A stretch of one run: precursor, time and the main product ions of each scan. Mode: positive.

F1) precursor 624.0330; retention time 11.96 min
622.029, 999 | 540.004, 128 | 477.988, 72 | 558.013, 55

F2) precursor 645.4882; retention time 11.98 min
645.490, 999 | 213.928, 129 | 115.962, 114 | 236.945, 78 | 310.156, 63 | 398.943, 57 | 364.898, 53 | 301.104, 51 | 353.315, 50 | 423.264, 50 | 287.271, 50 | 175.176, 49 | 386.941, 49 | 411.979, 49 | 126.015, 48 | 138.054, 48 | 239.949, 48 | 261.958, 48

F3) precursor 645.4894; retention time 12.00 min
645.490, 999 | 156.990, 57 | 213.930, 50 | 115.965, 49 | 357.212, 47 | 117.960, 45 | 365.840, 41 | 643.902, 39 | 269.074, 35 | 484.491, 35 | 527.077, 35 | 254.953, 34 | 422.255, 33 | 304.986, 32 | 186.075, 32 | 448.119, 32 | 309.171, 31 | 196.040, 31

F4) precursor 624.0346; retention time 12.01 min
622.030, 999 | 540.007, 139 | 477.989, 49 | 393.970, 43 | 475.993, 43

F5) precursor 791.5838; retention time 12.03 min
791.582, 999 | 184.072, 725 | 605.557, 83 | 603.531, 65 | 789.614, 57 | 788.610, 55 | 606.539, 54 | 604.525, 44 | 185.075, 40 | 184.133, 37 | 151.150, 32 | 186.077, 32 | 505.269, 30 | 788.912, 30 | 131.106, 29 | 186.121, 29

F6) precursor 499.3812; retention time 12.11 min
499.385, 999 | 497.271, 157 | 144.076, 71 | 140.062, 62 | 152.149, 61 | 472.496, 61 | 398.215, 54 | 290.008, 54 | 441.668, 54 | 360.992, 50 | 259.992, 49 | 262.254, 49 | 117.087, 48 | 377.291, 48 | 444.279, 47 | 189.877, 46 | 333.172, 46 | 130.998, 45

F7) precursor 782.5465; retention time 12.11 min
184.068, 999 | 146.978, 221 | 782.542, 141 | 599.489, 100 | 724.478, 63 | 600.493, 56 | 577.511, 55 | 723.470, 48 | 124.998, 44

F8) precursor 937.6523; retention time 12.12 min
937.654, 999 | 219.100, 74 | 559.177, 70 | 127.047, 69 | 174.079, 65 | 213.080, 64 | 184.065, 62 | 431.183, 62 | 170.074, 61 | 592.404, 61 | 238.120, 60 | 358.888, 59 | 934.697, 59 | 194.892, 58 | 259.243, 58 | 373.920, 57 | 498.263, 56 | 734.592, 56

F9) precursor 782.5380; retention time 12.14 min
184.067, 999 | 146.976, 706 | 782.541, 611 | 723.470, 508 | 599.478, 458 | 577.502, 312 | 600.483, 186 | 724.471, 181 | 578.505, 94 | 601.487, 93 | 265.240, 63 | 441.220, 59 | 147.980, 53 | 725.484, 53 | 780.528, 52 | 583.114, 45 | 369.335, 45 | 599.554, 45

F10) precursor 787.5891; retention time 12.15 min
184.067, 999 | 185.071, 100 | 146.975, 42

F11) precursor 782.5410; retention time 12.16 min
146.977, 999 | 184.068, 825 | 599.481, 573 | 782.542, 557 | 723.470, 451 | 577.500, 259 | 600.485, 154 | 578.505, 138 | 724.473, 127 | 441.221, 104 | 239.235, 73 | 721.461, 65 | 601.489, 62 | 185.072, 57 | 467.237, 49 | 265.243, 45

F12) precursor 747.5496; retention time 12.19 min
747.548, 999 | 184.070, 533 | 605.542, 74 | 185.075, 36 | 277.824, 34 | 606.542, 34 | 186.076, 29 | 744.581, 25 | 95.098, 23 | 333.277, 23

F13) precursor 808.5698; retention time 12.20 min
184.070, 999 | 146.980, 320 | 625.507, 128 | 808.572, 118 | 185.071, 97 | 749.501, 90 | 806.562, 66 | 603.524, 63 | 750.494, 58 | 626.510, 47 | 627.523, 46 | 623.492, 42

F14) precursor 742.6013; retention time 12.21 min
184.074, 999 | 133.088, 117 | 301.272, 113 | 605.547, 108 | 175.132, 96 | 185.075, 77 | 329.308, 72 | 359.318, 71 | 169.193, 71 | 117.091, 67 | 127.143, 64 | 213.220, 63 | 560.504, 61 | 265.261, 52 | 360.323, 50 | 233.179, 44 | 381.300, 43 | 131.111, 43

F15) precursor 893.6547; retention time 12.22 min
893.654, 999 | 558.793, 43 | 118.082, 40 | 253.135, 40 | 104.110, 39 | 142.063, 38 | 213.217, 38 | 131.114, 37 | 415.652, 37 | 557.225, 37 | 800.919, 36 | 505.342, 35 | 186.127, 34 | 697.525, 34 | 301.143, 33 | 494.427, 33 | 651.405, 33 | 890.664, 33

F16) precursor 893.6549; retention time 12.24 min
893.655, 999 | 268.172, 42 | 440.912, 40 | 475.283, 36 | 157.102, 35 | 292.856, 35 | 308.979, 34 | 715.196, 33 | 146.983, 32 | 312.149, 32 | 170.102, 32 | 221.147, 32 | 306.120, 32 | 370.376, 31 | 749.123, 31 | 847.377, 31 | 132.112, 31 | 133.084, 30

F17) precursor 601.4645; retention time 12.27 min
601.465, 999 | 430.332, 49 | 267.951, 48 | 116.082, 47 | 571.244, 47 | 184.933, 44 | 115.962, 43 | 234.899, 43 | 555.083, 42 | 272.247, 41 | 441.259, 41 | 231.103, 40 | 437.692, 40 | 199.032, 39 | 220.028, 39 | 184.076, 38 | 245.150, 37 | 250.262, 37

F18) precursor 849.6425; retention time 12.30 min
849.643, 999 | 184.078, 79 | 123.120, 58 | 354.695, 58 | 227.115, 55 | 169.201, 54 | 740.434, 50 | 542.204, 48 | 351.218, 47 | 584.359, 47 | 783.584, 47 | 173.130, 46 | 158.971, 45 | 444.135, 44 | 135.118, 43 | 183.120, 43 | 300.300, 43 | 707.553, 43

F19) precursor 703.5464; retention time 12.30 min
703.541, 999 | 184.077, 832 | 339.293, 154 | 185.079, 82 | 186.080, 63 | 338.190, 48 | 125.001, 45 | 192.037, 41 | 341.306, 39 | 279.275, 38 | 170.004, 34

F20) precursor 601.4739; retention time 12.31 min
601.475, 999 | 282.097, 125 | 377.223, 121 | 555.733, 113 | 376.941, 107 | 505.717, 104 | 207.126, 102 | 508.125, 101 | 284.811, 96 | 179.127, 93 | 531.890, 91 | 396.921, 88 | 390.932, 85 | 403.211, 84 | 512.112, 82 | 333.187, 79 | 149.024, 77 | 405.157, 77

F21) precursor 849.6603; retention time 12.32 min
849.663, 999 | 504.355, 38 | 638.880, 37 | 847.065, 36 | 275.984, 34 | 240.138, 33 | 284.871, 31 | 666.521, 31 | 115.091, 31 | 169.218, 31 | 185.088, 30 | 538.539, 30 | 674.763, 30 | 104.108, 29 | 365.286, 29 | 139.094, 29 | 324.375, 29 | 536.239, 29

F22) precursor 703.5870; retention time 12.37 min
184.086, 999 | 703.582, 480 | 339.315, 57 | 185.090, 42

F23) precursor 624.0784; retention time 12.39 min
622.074, 999 | 540.044, 131 | 478.022, 50

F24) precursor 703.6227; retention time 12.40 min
184.088, 999 | 185.091, 53 | 339.317, 46

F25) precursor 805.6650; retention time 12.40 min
805.665, 999 | 184.088, 171 | 625.567, 105 | 146.991, 82 | 749.560, 69 | 390.201, 68 | 603.312, 63 | 623.555, 61 | 284.025, 58 | 603.579, 56 | 626.572, 53 | 796.537, 53 | 448.252, 45 | 266.282, 45 | 111.121, 43 | 649.641, 43 | 270.042, 42 | 339.313, 42

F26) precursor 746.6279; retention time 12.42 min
184.088, 999 | 605.595, 283 | 606.603, 212 | 185.092, 89 | 109.110, 89 | 121.109, 61 | 120.973, 60 | 125.009, 60 | 607.612, 48 | 370.382, 45 | 744.637, 43 | 308.318, 41 | 404.846, 40

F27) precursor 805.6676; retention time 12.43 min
805.666, 999 | 184.089, 161 | 146.993, 55 | 125.008, 46 | 185.083, 36 | 623.547, 34 | 480.698, 33 | 478.402, 32 | 747.581, 30 | 750.573, 29 | 155.135, 29 | 283.031, 29 | 686.455, 29 | 137.112, 28 | 749.575, 28 | 626.586, 27 | 214.246, 27 | 275.995, 27

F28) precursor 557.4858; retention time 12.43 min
557.483, 999 | 320.231, 85 | 231.092, 74 | 185.040, 66 | 225.177, 64 | 363.211, 63 | 364.831, 62 | 333.218, 61 | 478.370, 61 | 499.271, 61 | 151.045, 59 | 287.173, 59 | 150.852, 58 | 321.980, 58 | 459.485, 58 | 384.772, 57 | 300.034, 56 | 152.981, 54

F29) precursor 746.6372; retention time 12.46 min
184.090, 999 | 605.605, 310 | 185.095, 149 | 606.604, 125 | 744.658, 74 | 109.112, 65 | 607.614, 47 | 380.187, 45 | 603.585, 41

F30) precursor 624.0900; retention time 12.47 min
622.087, 999 | 540.057, 130 | 478.033, 75 | 558.068, 52

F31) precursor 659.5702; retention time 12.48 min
659.571, 999 | 264.294, 112 | 204.106, 79 | 657.515, 70 | 158.979, 58 | 502.546, 54 | 640.138, 48 | 222.020, 46 | 518.344, 46 | 520.563, 45 | 575.530, 42 | 148.006, 41 | 266.281, 40 | 280.291, 40 | 316.854, 40 | 138.065, 39 | 301.248, 39 | 324.157, 39

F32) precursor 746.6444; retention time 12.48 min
184.091, 999 | 605.607, 222 | 606.611, 211 | 185.094, 131 | 607.610, 56 | 308.320, 54 | 111.125, 47 | 123.129, 46 | 253.175, 43

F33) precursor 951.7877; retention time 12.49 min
951.789, 999 | 808.651, 100 | 184.096, 86 | 147.001, 75 | 136.087, 74 | 241.280, 68 | 769.778, 68 | 542.317, 65 | 308.150, 62 | 325.038, 60 | 473.791, 60 | 485.148, 60 | 682.413, 60 | 804.477, 60 | 185.097, 56 | 448.997, 56 | 260.022, 55 | 369.384, 55

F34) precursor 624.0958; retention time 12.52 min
622.091, 999 | 540.060, 144 | 478.035, 75 | 558.071, 64 | 456.030, 47

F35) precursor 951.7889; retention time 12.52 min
951.789, 999 | 729.618, 111 | 538.689, 101 | 809.687, 97 | 222.094, 92 | 595.211, 88 | 315.024, 85 | 808.672, 85 | 750.590, 84 | 801.492, 82 | 479.390, 81 | 104.120, 79 | 760.595, 79 | 864.126, 78 | 287.167, 75 | 501.034, 75 | 249.178, 74 | 397.932, 74

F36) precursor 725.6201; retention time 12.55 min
542.539, 999 | 184.089, 715 | 666.541, 644 | 725.620, 380 | 146.995, 360 | 337.304, 339 | 667.545, 258 | 543.544, 210 | 668.555, 201 | 544.552, 149 | 185.089, 87 | 502.539, 85 | 542.598, 77 | 520.547, 73 | 543.599, 64 | 584.757, 61 | 167.164, 59 | 225.083, 59

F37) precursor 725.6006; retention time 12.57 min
542.521, 999 | 666.522, 848 | 184.086, 718 | 543.528, 601 | 725.599, 544 | 667.524, 510 | 146.991, 373 | 544.531, 262 | 337.294, 206 | 668.534, 165 | 280.282, 108 | 669.530, 104 | 503.550, 97 | 338.291, 82 | 109.104, 78 | 520.536, 77 | 77.901, 72 | 97.105, 71

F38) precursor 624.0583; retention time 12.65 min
622.057, 999 | 540.030, 110 | 478.009, 61

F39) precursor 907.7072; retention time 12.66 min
907.707, 999 | 305.994, 624 | 184.084, 193 | 725.573, 151 | 639.203, 147 | 859.444, 138 | 564.144, 132 | 182.164, 129 | 104.113, 125 | 502.352, 125 | 266.001, 119 | 860.460, 119 | 342.189, 116 | 635.323, 114 | 741.357, 112 | 463.301, 110 | 506.397, 108 | 195.128, 107

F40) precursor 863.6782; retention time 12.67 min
863.676, 999 | 666.512, 165 | 184.082, 152 | 725.576, 88 | 726.587, 82 | 542.571, 71 | 568.248, 58 | 520.529, 57 | 542.508, 57 | 339.168, 56 | 478.355, 56 | 727.590, 56 | 282.287, 52 | 577.540, 52 | 110.993, 51 | 206.150, 50 | 668.159, 49 | 712.835, 48

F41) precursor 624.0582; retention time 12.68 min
622.055, 999 | 540.027, 169 | 558.041, 64 | 478.010, 52 | 624.059, 45 | 393.985, 40

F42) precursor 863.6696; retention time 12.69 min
863.672, 999 | 725.590, 155 | 666.505, 131 | 542.516, 99 | 184.083, 76 | 322.020, 62 | 726.566, 57 | 146.984, 50 | 380.254, 49 | 553.280, 45 | 283.999, 43 | 559.582, 43 | 288.031, 41 | 522.537, 40 | 183.100, 38 | 379.301, 38 | 498.256, 38 | 291.008, 37

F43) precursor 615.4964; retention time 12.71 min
615.500, 999 | 339.264, 188 | 135.122, 117 | 201.170, 109 | 312.261, 104 | 575.422, 104 | 90.939, 99 | 164.926, 96 | 356.079, 92 | 402.291, 89 | 449.234, 89 | 137.103, 87 | 141.088, 86 | 145.176, 86 | 264.251, 83 | 206.889, 79 | 554.487, 76 | 263.236, 73

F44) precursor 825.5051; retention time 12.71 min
305.990, 999 | 184.079, 267 | 306.993, 231 | 825.506, 211 | 104.111, 152 | 823.527, 96 | 497.293, 88 | 540.487, 83 | 264.981, 82 | 648.474, 80 | 231.156, 77 | 497.329, 77 | 307.028, 75 | 230.150, 74 | 344.801, 72 | 433.184, 72 | 290.022, 71 | 437.335, 71

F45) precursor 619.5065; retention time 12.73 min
540.021, 999 | 478.003, 435 | 558.033, 289 | 476.006, 262 | 456.001, 232 | 619.511, 202 | 413.988, 196 | 393.980, 184 | 415.983, 168 | 351.969, 126 | 125.996, 107 | 339.263, 104 | 541.028, 104 | 287.953, 97 | 248.986, 97 | 331.964, 91 | 391.995, 85 | 371.975, 85

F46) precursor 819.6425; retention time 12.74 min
819.640, 999 | 184.077, 442 | 502.518, 97 | 633.586, 96 | 125.006, 92 | 568.540, 90 | 164.923, 89 | 338.286, 88 | 547.811, 82 | 280.283, 81 | 341.313, 80 | 317.204, 77 | 504.357, 77 | 233.233, 76 | 303.991, 76 | 186.078, 74 | 481.937, 74 | 634.597, 74

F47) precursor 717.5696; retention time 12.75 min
264.272, 999 | 184.076, 476 | 265.274, 217 | 252.273, 203 | 518.502, 171 | 282.282, 152 | 536.505, 141 | 506.498, 97 | 698.566, 84 | 507.502, 77 | 520.515, 72 | 272.261, 68 | 577.536, 55 | 519.510, 51

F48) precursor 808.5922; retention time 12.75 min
184.076, 999 | 146.984, 184 | 749.511, 111 | 625.524, 98 | 808.591, 96 | 185.080, 66 | 750.512, 55 | 626.525, 52 | 186.078, 47 | 284.996, 41

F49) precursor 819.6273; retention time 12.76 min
819.631, 999 | 184.075, 220 | 633.588, 117 | 634.588, 89 | 141.168, 81 | 261.101, 79 | 611.498, 79 | 368.356, 78 | 631.585, 78 | 140.060, 77 | 520.529, 75 | 572.682, 74 | 186.074, 70 | 280.259, 70 | 293.296, 69 | 331.265, 69 | 354.207, 66 | 118.023, 65

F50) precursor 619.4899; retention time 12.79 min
540.004, 999 | 477.988, 388 | 558.014, 383 | 475.991, 272 | 393.969, 245 | 413.974, 182 | 619.493, 175 | 339.248, 156 | 455.985, 155 | 331.953, 131 | 373.963, 110 | 457.981, 103 | 351.959, 101 | 353.953, 100 | 311.947, 94 | 415.970, 85 | 289.940, 84 | 395.963, 73

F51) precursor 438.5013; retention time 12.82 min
438.503, 999 | 149.023, 273 | 112.999, 210 | 164.188, 150 | 214.248, 132 | 324.110, 122 | 186.219, 120 | 305.320, 120 | 173.012, 119 | 315.162, 117 | 185.947, 113 | 167.028, 112 | 170.065, 108 | 395.323, 107 | 189.007, 105 | 157.027, 103 | 308.154, 103 | 333.176, 103

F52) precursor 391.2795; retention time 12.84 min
149.024, 999 | 389.245, 143 | 268.139, 132 | 134.100, 110 | 201.056, 105 | 150.029, 104 | 167.037, 104 | 151.025, 102 | 157.014, 102 | 184.884, 102 | 311.162, 101 | 344.209, 101 | 117.963, 99 | 349.188, 95 | 147.982, 90 | 179.017, 90 | 217.194, 88 | 195.064, 87

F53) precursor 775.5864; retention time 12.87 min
184.072, 999 | 775.590, 426 | 185.076, 105 | 124.999, 60 | 633.576, 58 | 446.714, 55 | 522.258, 52 | 337.277, 51 | 104.112, 50 | 632.551, 49 | 317.980, 48 | 109.016, 47 | 632.601, 46 | 127.968, 43 | 341.310, 42 | 683.445, 42 | 123.118, 42 | 126.055, 42

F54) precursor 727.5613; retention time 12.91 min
184.072, 999 | 544.498, 168 | 668.489, 112 | 666.470, 82 | 146.979, 77 | 545.499, 61 | 124.998, 60 | 542.482, 47 | 669.499, 45 | 543.487, 40

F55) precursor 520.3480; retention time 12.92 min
361.188, 999 | 363.164, 536 | 417.250, 428 | 307.105, 391 | 362.191, 389 | 418.253, 356 | 305.126, 312 | 473.313, 292 | 306.130, 269 | 184.068, 246 | 474.321, 244 | 251.041, 192 | 249.064, 182 | 267.060, 174 | 236.095, 141 | 216.057, 136 | 181.051, 134 | 364.170, 134

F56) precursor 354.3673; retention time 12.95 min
184.071, 999 | 354.370, 508 | 125.000, 326 | 264.264, 318 | 284.290, 182 | 185.072, 146 | 220.083, 67 | 160.121, 65 | 201.164, 64 | 166.065, 60 | 168.992, 59 | 95.098, 57 | 58.893, 56 | 156.980, 56 | 175.014, 56 | 254.864, 56 | 107.046, 55 | 166.992, 55

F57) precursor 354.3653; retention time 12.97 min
184.069, 999 | 354.365, 257 | 284.289, 160 | 264.261, 156 | 124.996, 144 | 102.088, 128 | 185.073, 127 | 186.072, 104 | 113.048, 88 | 265.276, 85 | 262.070, 80 | 124.110, 78 | 338.395, 78 | 144.946, 76 | 149.135, 74 | 231.159, 74 | 223.003, 71 | 115.962, 70

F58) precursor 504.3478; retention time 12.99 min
347.167, 999 | 291.105, 585 | 403.226, 432 | 235.047, 330 | 348.175, 219 | 405.239, 188 | 140.991, 165 | 242.946, 151 | 108.073, 147 | 184.884, 142 | 185.886, 142 | 121.099, 140 | 193.075, 136 | 260.103, 131 | 159.018, 129 | 303.881, 129 | 447.273, 127 | 279.993, 124

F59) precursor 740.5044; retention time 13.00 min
599.493, 999 | 184.069, 887 | 600.493, 585 | 601.500, 157 | 123.112, 139 | 109.097, 138 | 184.097, 138 | 263.231, 137 | 337.263, 130 | 158.960, 127 | 161.126, 121 | 306.270, 95 | 668.785, 95 | 326.948, 93 | 138.131, 92 | 267.220, 92 | 175.146, 89 | 199.126, 89

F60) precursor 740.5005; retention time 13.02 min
184.068, 999 | 599.489, 440 | 600.487, 435 | 263.227, 250 | 601.493, 145 | 121.095, 113 | 337.271, 108 | 738.511, 108 | 133.099, 107 | 161.130, 91 | 123.111, 89 | 308.289, 82 | 261.218, 80 | 503.208, 80 | 624.612, 76 | 577.520, 74 | 663.400, 74 | 133.045, 72

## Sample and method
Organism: Homo sapiens
Acquired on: maXis
Material: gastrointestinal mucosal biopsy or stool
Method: aqueous extract, maXis
Study: Human dataset
